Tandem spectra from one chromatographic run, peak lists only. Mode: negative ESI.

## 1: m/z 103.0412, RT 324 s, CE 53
103.0413 100
91.9757 31
59.0138 74
57.0345 76

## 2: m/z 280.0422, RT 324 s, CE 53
148.4771 95
122.1670 100
90.2209 93
86.5433 97
65.1668 75
53.3475 71
52.3323 79
50.0230 77

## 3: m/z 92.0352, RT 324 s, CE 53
92.0353 100
88.0189 24
61.1435 22

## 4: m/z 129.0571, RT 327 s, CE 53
126.8582 49
108.9005 57
91.9756 100
55.9677 38

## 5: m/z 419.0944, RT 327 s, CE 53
181.7163 53
171.8182 49
150.6257 52
87.0093 100
71.8552 49
54.8531 45
51.7183 45
51.2920 40

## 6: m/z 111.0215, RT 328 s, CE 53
111.0214 100
91.9754 38
69.8329 22
66.2821 22
59.5578 24
51.2408 19
51.1198 19

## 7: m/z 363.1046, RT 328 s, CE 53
221.1566 47
119.8341 47
119.0362 100
91.9738 77
80.8954 41
73.0346 42

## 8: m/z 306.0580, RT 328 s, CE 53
267.7417 63
235.6026 69
185.4863 69
160.6868 65
80.1271 61
61.9881 100
55.2943 48

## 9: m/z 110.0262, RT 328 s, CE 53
110.0259 100
82.0304 94
66.0349 34
51.7882 27

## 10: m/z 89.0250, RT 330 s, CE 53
89.0251 100
87.0093 1
71.0140 3

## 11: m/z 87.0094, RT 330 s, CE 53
87.0095 100
63.8059 16
63.5437 18
62.7217 18

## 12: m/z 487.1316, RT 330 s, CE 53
303.7684 59
110.0265 75
91.9737 100
85.0086 55
60.8977 58

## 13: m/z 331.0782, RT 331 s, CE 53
298.2118 78
214.4629 72
105.8134 69
99.5540 68
87.0093 100
69.7378 71

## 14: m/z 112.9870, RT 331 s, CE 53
86.2258 12
82.8280 13
71.4140 11
69.0345 13
68.9957 100
61.9895 13
59.0995 12
55.3997 9

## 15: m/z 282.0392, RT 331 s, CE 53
183.3769 100
91.9763 79
66.5882 65
59.1589 70
50.7186 59

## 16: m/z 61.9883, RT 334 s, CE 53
61.9883 100

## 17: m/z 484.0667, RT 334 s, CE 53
239.9994 67
160.0415 100
159.0337 35
136.9707 32
101.1327 23
91.9728 38
56.9836 24

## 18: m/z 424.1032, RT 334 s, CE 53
332.1983 36
295.3483 38
275.7327 37
180.0347 67
91.9727 48
79.9577 100

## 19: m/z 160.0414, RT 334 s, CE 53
160.0416 100
131.0392 15
104.9095 8

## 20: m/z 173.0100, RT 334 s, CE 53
162.5772 51
152.4264 49
130.3728 54
113.8640 52
85.0300 100
83.2429 49
63.1922 51
56.0166 48

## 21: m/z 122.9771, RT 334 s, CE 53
122.9769 26
94.9819 14
91.9750 10
90.9175 6
79.9577 100
51.0324 4

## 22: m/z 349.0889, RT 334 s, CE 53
256.2470 82
244.0375 79
225.0094 81
184.9869 76
163.9243 100
117.0762 75
91.9767 99

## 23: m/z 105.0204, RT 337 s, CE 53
105.0205 100
75.0089 36
72.9933 45
59.0138 20

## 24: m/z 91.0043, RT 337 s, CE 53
86.2313 89
86.0974 98
80.9654 95
71.8243 100
66.2820 81
62.6228 76
57.6998 92
54.8672 81
50.3323 71

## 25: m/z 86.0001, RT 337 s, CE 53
86.0000 100
70.8700 13
68.8710 11
61.6513 13
52.5696 14
51.4131 10

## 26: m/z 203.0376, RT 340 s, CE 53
203.0376 79
115.0223 100
91.9744 38
61.8908 10

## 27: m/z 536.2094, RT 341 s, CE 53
461.0888 96
400.2475 63
319.7039 61
292.1378 100

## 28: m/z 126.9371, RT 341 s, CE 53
111.5680 47
82.9468 100
73.5099 39
66.1343 42
54.7743 31
52.0005 38

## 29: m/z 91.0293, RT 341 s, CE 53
91.0296 100
87.1589 31
74.4162 25
59.7901 23
59.7824 23
55.8238 25
55.4456 26
50.3501 24

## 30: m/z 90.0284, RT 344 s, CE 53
90.0284 100
53.2070 4
52.8434 3
52.6910 3
51.3649 3
50.3787 3

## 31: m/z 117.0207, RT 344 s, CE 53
99.9270 100
73.0298 94
51.0676 27

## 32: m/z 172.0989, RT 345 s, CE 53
156.0414 56
128.9021 54
110.0992 100
91.9783 56
91.9733 93
82.9196 51
77.9043 52

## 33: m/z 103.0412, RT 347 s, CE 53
103.0411 94
59.0165 22
59.0136 70
57.0343 100

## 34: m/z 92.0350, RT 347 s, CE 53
92.0351 100
74.5337 15
69.9082 23
68.6626 20
65.7938 18
52.4905 17

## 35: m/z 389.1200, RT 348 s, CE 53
326.1272 43
176.0549 43
91.9768 56
91.9719 36
61.9882 100

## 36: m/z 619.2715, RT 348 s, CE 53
350.8225 41
99.9147 36
91.9773 100
91.9715 80

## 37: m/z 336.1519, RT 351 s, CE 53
189.2427 69
127.0913 100
59.0138 58
53.9967 59

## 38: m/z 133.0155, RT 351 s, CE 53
133.0159 31
115.0051 100
91.9738 27
72.9932 30
71.0140 82

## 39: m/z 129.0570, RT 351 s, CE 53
118.6229 61
92.1826 71
85.0296 84
84.9436 100
63.2562 60
53.6850 54

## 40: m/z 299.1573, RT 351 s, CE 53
179.1154 100
113.0397 71
55.9374 67
53.0652 61

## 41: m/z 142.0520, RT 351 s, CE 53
100.0413 100
87.4912 22
76.7667 22

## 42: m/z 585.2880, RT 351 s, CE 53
454.3250 57
410.3762 49
292.1433 55
212.8980 41
91.9767 100
91.9717 52

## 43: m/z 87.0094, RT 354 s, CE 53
87.0094 100
83.9794 18
75.1147 19
51.1146 17

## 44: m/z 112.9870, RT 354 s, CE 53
93.1506 10
82.3752 10
68.9958 100
68.3156 9
55.9105 10
51.9265 10

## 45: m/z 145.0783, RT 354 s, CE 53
145.0783 100
115.9458 13
91.9751 10
50.9897 8

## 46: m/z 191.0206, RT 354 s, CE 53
175.0694 45
115.9157 44
105.8947 39
85.0303 100
65.0913 47

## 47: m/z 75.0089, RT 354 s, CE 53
75.0090 100
71.5911 17
61.3956 16
51.6827 16

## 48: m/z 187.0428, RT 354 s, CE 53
187.0433 100
123.1052 21
115.0221 79
101.0834 18
70.9241 18

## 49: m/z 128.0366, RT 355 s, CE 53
128.0366 100
116.1449 41
91.9742 99
69.8805 35
50.9764 32

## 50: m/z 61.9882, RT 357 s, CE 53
61.9883 100

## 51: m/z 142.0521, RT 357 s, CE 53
113.7252 100
109.6557 92
77.0919 83
72.6743 89
61.4096 82

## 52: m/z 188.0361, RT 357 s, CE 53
152.8821 6
144.0467 100
116.0519 6
59.9959 4

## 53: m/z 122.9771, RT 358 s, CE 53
122.9771 24
94.9817 23
82.9677 5
79.9576 100
71.0576 5
70.0805 5

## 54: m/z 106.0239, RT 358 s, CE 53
106.0239 100
90.7224 35
79.1937 37
77.3064 38
66.0753 34
52.5632 30

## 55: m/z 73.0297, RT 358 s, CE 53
73.0297 100
68.8515 40
63.8334 29
61.7129 37
55.4676 34
54.9589 31

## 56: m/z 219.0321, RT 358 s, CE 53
219.0316 82
213.1883 35
164.9945 33
131.0170 87
129.0369 29
123.0414 30
101.0063 100

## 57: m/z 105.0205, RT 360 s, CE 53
105.0205 100
91.9732 2
75.0090 34
72.9933 43
59.0138 14

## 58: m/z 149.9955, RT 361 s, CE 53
149.9955 100
135.1455 40
116.9584 38
106.0058 56
70.0792 37

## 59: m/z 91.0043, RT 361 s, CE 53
87.3345 100
71.6429 94
68.5680 86
61.7944 84
54.7527 89

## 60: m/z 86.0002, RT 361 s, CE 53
86.0002 100
76.0471 22
75.2975 19
69.6606 21
67.6414 19
50.4306 19

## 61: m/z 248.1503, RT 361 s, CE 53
91.9773 47
91.9723 43
68.0066 28
66.0843 26
59.0137 100
58.0166 26

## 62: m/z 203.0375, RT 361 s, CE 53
194.2406 37
185.9801 39
157.1881 36
154.1741 42
110.9380 39
91.9775 64
91.9722 78
88.0412 100
87.0640 35
53.9886 34

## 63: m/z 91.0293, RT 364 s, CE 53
91.0295 100
78.8391 19
62.0852 20
60.5980 20
59.5083 19
58.5470 20
53.6186 19

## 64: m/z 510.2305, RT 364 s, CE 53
367.0778 52
344.0841 55
342.0961 49
217.0851 62
91.9780 92
91.9728 100

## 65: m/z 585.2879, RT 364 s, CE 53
518.3954 72
355.8683 65
293.1443 100
169.1977 74

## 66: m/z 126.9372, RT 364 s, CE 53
105.4965 49
105.3117 66
102.5472 49
101.5526 45
91.9753 100
71.5475 51
60.3714 45
50.5132 42

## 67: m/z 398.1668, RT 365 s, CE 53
315.3831 94
282.9810 94
265.0731 100
164.9319 94
91.9770 95

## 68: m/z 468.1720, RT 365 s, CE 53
147.4183 44
126.3925 40
125.6199 41
114.4119 39
110.6915 40
96.1781 40
91.9745 100
85.5443 38
83.5448 41
81.8542 43
76.5033 40
75.3092 34
51.6777 33

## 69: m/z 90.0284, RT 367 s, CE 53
90.0284 100
85.9063 3
84.7599 4
71.1783 4
69.1984 3
65.8560 3
65.6293 3
63.7979 3

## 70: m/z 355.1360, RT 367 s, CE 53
292.1378 7
110.0994 4
110.0424 3
108.9168 4
86.0916 4
61.9883 100
53.8917 3
52.0338 3

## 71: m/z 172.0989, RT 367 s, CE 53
172.1005 11
163.1508 10
144.8876 12
115.0780 72
110.0992 100
71.0140 17
61.9648 9

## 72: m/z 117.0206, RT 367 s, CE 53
99.9268 100
91.9727 24
80.0120 22
73.0298 55
59.0676 19
55.0452 20
52.0794 19

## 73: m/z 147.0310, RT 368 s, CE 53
91.9772 43
91.9723 73
89.0252 100
75.0091 50
71.0139 30
68.8987 33
59.0136 46

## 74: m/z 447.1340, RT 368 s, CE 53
447.1351 38
383.6832 3
349.3932 3
149.0022 13
146.9513 3
91.9754 7
78.9594 100

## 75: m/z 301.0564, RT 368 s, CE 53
301.0573 75
113.0252 45
91.9760 54
69.0928 44
59.0136 100
58.9802 38

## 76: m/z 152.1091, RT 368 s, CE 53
109.0549 100
91.9748 94
88.0778 71
75.8940 73

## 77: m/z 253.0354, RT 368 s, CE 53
244.2434 76
142.8294 88
101.0420 77
91.9743 100

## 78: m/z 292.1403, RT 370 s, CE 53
209.0447 48
173.1021 76
172.0996 73
152.1095 51
116.0818 45
110.0991 44
100.9343 39
82.9269 37
60.0170 63
59.0137 100

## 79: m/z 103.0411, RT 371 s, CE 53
103.0411 100
91.9739 25
73.0297 20
59.0138 48
57.0344 52

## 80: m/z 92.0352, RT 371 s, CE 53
92.0353 100
87.1582 16
86.5319 18
68.7098 15
61.7894 14
58.6993 14
52.2139 13
51.2458 14

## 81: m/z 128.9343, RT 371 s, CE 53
91.9777 65
91.9725 78
84.9437 100
78.5195 59
52.6317 68
51.3126 50

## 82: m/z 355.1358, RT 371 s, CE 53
351.0714 29
238.8882 29
81.9352 32
61.9882 100
61.9186 23
55.0571 23

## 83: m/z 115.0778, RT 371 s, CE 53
115.0779 100
87.9315 87
69.1002 73
60.0704 67

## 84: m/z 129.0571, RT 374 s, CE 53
91.9735 100
87.6369 84
85.2359 72
64.7893 69
60.6781 69
50.8428 67

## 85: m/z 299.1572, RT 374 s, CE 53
291.1414 38
179.1166 100
150.9941 36
116.1125 38
98.8940 30

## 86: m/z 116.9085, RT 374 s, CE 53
99.9270 100
73.0297 87
61.0200 32
54.0129 25

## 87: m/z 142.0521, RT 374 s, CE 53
104.7966 28
100.0415 100
99.7481 26
90.4329 27

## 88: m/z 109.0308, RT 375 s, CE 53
109.0309 100
63.6371 30
62.0283 28
58.2146 29
52.6515 25

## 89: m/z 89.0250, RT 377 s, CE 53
89.0251 100
87.0093 2
71.0139 3

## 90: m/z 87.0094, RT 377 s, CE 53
87.0094 100
70.6643 15
61.1250 16
54.4024 16

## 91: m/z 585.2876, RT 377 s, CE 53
292.1403 78
233.9441 60
172.0986 60
133.9127 55
110.0992 100
83.0537 54
68.0586 51
64.9304 49
60.0699 53
59.0138 69

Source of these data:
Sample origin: Rattus norvegicus
Instrument: Thermo Q Exactive Orbitrap
Preparation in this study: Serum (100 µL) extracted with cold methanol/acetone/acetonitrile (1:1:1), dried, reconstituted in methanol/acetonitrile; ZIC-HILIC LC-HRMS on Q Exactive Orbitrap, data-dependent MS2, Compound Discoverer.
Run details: health: control (group housed); material: serum; time: 3 weeks treatment; dose: 15 mg/kg/day; treatment: fluoxetine
Study: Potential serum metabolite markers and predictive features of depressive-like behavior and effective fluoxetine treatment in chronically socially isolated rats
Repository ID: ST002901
